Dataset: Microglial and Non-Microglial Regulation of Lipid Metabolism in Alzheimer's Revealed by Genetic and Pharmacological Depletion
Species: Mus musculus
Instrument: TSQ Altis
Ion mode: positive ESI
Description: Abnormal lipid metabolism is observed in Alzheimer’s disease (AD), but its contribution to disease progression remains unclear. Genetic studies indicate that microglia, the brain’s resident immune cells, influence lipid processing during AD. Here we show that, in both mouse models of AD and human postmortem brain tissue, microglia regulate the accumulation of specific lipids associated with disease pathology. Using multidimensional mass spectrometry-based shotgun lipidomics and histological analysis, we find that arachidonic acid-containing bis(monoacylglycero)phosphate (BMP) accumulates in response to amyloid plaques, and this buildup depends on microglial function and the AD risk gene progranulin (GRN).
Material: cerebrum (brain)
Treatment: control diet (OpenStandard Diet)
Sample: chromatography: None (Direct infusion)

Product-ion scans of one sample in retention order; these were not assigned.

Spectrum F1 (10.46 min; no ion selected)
840.433:5 817.702:4 816.582:4 813.538:4 812.476:9 795.583:14 794.588:25 793.561:5 792.553:7 789.541:3 788.564:4 769.620:4 768.581:19 767.550:44 766.545:100 742.602:4 741.469:19 740.515:47 682.488:4 681.420:24 680.443:81

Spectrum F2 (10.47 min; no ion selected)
840.582:3 816.662:8 813.635:4 812.561:7 795.636:10 794.596:24 792.542:7 788.522:4 769.710:6 768.658:19 767.574:36 766.550:100 764.531:3 742.618:3 741.562:20 740.559:40 738.463:5 682.347:4 681.435:23 680.436:75

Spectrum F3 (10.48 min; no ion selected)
840.542:4 816.633:4 812.563:7 796.548:5 795.610:14 794.590:29 793.575:3 792.606:8 788.556:6 769.557:8 768.604:21 767.572:42 766.647:100 764.625:5 742.587:3 741.590:17 740.540:50 738.542:5 682.503:5 681.406:27 680.421:73

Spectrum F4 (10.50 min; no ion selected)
816.591:5 814.485:4 812.454:8 795.600:12 794.674:28 793.624:4 792.567:9 769.528:9 768.563:21 767.563:37 766.568:100 764.516:3 741.554:15 740.541:46 739.530:4 738.485:4 682.385:5 681.462:29 680.433:79

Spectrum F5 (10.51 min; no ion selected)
816.555:5 814.500:4 812.547:8 795.596:12 794.600:33 793.548:6 792.632:7 788.645:3 769.582:4 768.557:21 767.670:40 766.561:100 741.549:17 740.511:47 738.594:4 682.463:8 681.418:24 680.435:81

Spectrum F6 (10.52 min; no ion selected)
840.639:6 817.524:4 816.594:7 812.661:8 795.556:19 794.588:33 793.639:6 792.632:11 790.542:5 788.427:4 769.543:6 768.539:22 767.558:40 766.545:100 764.559:4 742.515:4 741.511:18 740.560:48 738.533:3 682.414:7 681.379:30 680.436:80

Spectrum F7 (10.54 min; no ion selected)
816.675:5 813.491:5 812.486:10 795.582:12 794.586:32 792.567:10 788.568:4 769.531:8 768.566:19 767.576:41 766.576:100 764.650:3 742.517:4 741.577:19 740.557:54 738.586:5 682.463:7 681.432:27 680.435:71

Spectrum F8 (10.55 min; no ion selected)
812.582:6 795.579:15 794.629:27 793.522:6 792.556:8 788.657:5 769.536:5 768.600:21 767.549:39 766.563:100 742.646:4 741.535:12 740.524:59 738.589:3 681.476:20 680.422:61

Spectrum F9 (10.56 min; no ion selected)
816.538:4 813.521:4 812.519:6 795.590:11 794.604:26 792.546:9 788.587:3 769.573:7 768.561:21 767.569:41 766.550:100 764.563:4 741.541:15 740.516:49 738.527:4 682.514:4 681.436:24 680.444:62

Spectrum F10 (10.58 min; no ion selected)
816.652:6 812.546:8 795.608:12 794.603:24 793.606:4 792.574:9 788.534:4 769.575:7 768.560:18 767.569:33 766.561:100 765.980:4 764.568:5 741.600:21 740.566:50 682.512:6 681.427:28 680.430:73

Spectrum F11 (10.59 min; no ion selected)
816.524:6 812.562:7 795.590:15 794.558:29 793.464:5 792.591:11 790.566:3 788.580:6 769.566:4 768.564:20 767.548:40 766.558:100 764.599:4 742.463:4 741.536:18 740.637:37 738.578:4 682.477:6 681.453:23 680.414:73

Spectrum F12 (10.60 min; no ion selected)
816.525:6 812.557:7 796.670:3 795.575:12 794.588:29 793.555:5 792.580:8 769.557:8 768.524:18 767.638:41 766.550:100 764.630:5 741.562:18 740.563:44 738.646:5 682.414:5 681.434:20 680.423:69
